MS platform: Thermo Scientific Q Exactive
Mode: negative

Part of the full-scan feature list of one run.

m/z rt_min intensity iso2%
177.012 13.72 2.6e5 -
78.932 13.72 2.6e5 -
330.871 13.72 2.2e5 -
412.883 13.75 1.5e6 -
132.946 13.75 9.5e5 -
512.823 13.75 6.9e5 -
510.859 13.75 6.0e5 -
414.846 13.75 3.7e5 -
134.943 13.75 3.6e5 -
488.877 13.77 1.5e6 -
158.925 13.77 1.5e6 -
194.860 13.77 8.4e5 -
78.937 13.77 8.0e5 -
586.854 13.77 5.7e5 -
97.974 13.77 4.5e5 -
549.103 13.77 4.2e5 -
176.861 13.77 3.4e5 -
78.985 13.77 2.9e5 -
98.956 13.77 2.4e5 -
140.977 13.77 2.2e5 -
292.763 13.77 2.1e5 -
97.006 13.80 1.6e6 -
451.126 13.80 1.2e6 -
413.171 13.80 1.0e6 -
198.918 13.80 8.1e5 -
78.981 13.80 7.1e5 -
195.031 13.80 6.7e5 -
198.983 13.80 4.2e5 -
97.043 13.80 2.7e5 -
177.010 13.80 2.6e5 -
78.986 13.80 2.5e5 -
450.123 13.80 2.1e5 -
353.149 13.83 7.4e5 -
159.965 13.83 6.9e5 -
521.983 13.83 3.2e5 -
78.932 13.83 2.5e5 -
96.933 13.86 1.3e6 -
125.900 13.86 2.5e5 -
296.983 13.86 2.3e5 -
412.167 13.86 2.1e5 -
78.936 13.89 4.7e5 -
73.029 13.95 4.5e5 -
211.001 13.98 4.0e5 -
194.862 13.98 2.2e5 -
423.030 14.03 4.8e5 -
237.989 14.03 4.7e5 -
125.900 14.07 2.4e5 -
76.970 14.13 2.4e5 -
97.007 14.16 5.0e5 -
73.029 14.19 5.0e5 -
96.939 14.27 1.6e6 -
97.001 14.27 7.6e5 -
147.030 14.27 5.5e5 -
96.933 14.27 4.7e5 -
475.990 14.33 2.4e5 -
378.013 14.41 7.0e5 -
244.084 14.41 2.8e5 -
242.198 14.41 2.3e5 -
241.960 14.47 2.5e5 -
125.900 14.47 2.4e5 -
425.146 14.50 2.9e5 -
362.039 14.50 2.6e5 -
244.059 14.53 7.2e5 -
182.059 14.53 3.7e5 -
106.041 14.53 2.5e5 -
324.083 14.53 2.4e5 -
242.202 14.53 2.3e5 -
122.985 14.55 3.8e5 -
218.036 14.55 2.4e5 -
74.025 14.61 6.2e5 -
337.001 14.61 5.8e5 43
125.900 14.61 2.6e5 -
96.934 14.70 3.4e5 -
96.939 14.72 8.7e5 -
97.000 14.75 8.4e5 -
96.939 14.84 8.2e5 -
96.938 15.02 2.2e5 -
112.986 15.03 7.0e5 -
97.007 15.03 2.5e5 -
97.000 15.05 7.0e5 -
96.939 15.07 7.1e5 -
74.025 15.07 5.0e5 -
76.970 15.07 3.2e5 -
96.999 15.07 4.8e5 -
96.933 15.09 2.5e5 -
96.933 15.11 2.5e5 -
96.939 15.12 6.7e5 -
74.025 15.12 4.9e5 -
125.900 15.14 2.3e5 -
97.001 15.15 6.5e5 -
119.017 15.20 1.5e6 -
96.999 15.20 3.0e5 -
96.940 15.20 5.8e5 -
97.000 15.21 6.8e5 -
96.939 15.25 6.5e5 -
194.906 15.26 9.7e5 -
96.940 15.27 6.0e5 -
96.939 15.29 6.0e5 -
74.025 15.30 4.8e5 -
97.000 15.31 6.3e5 -
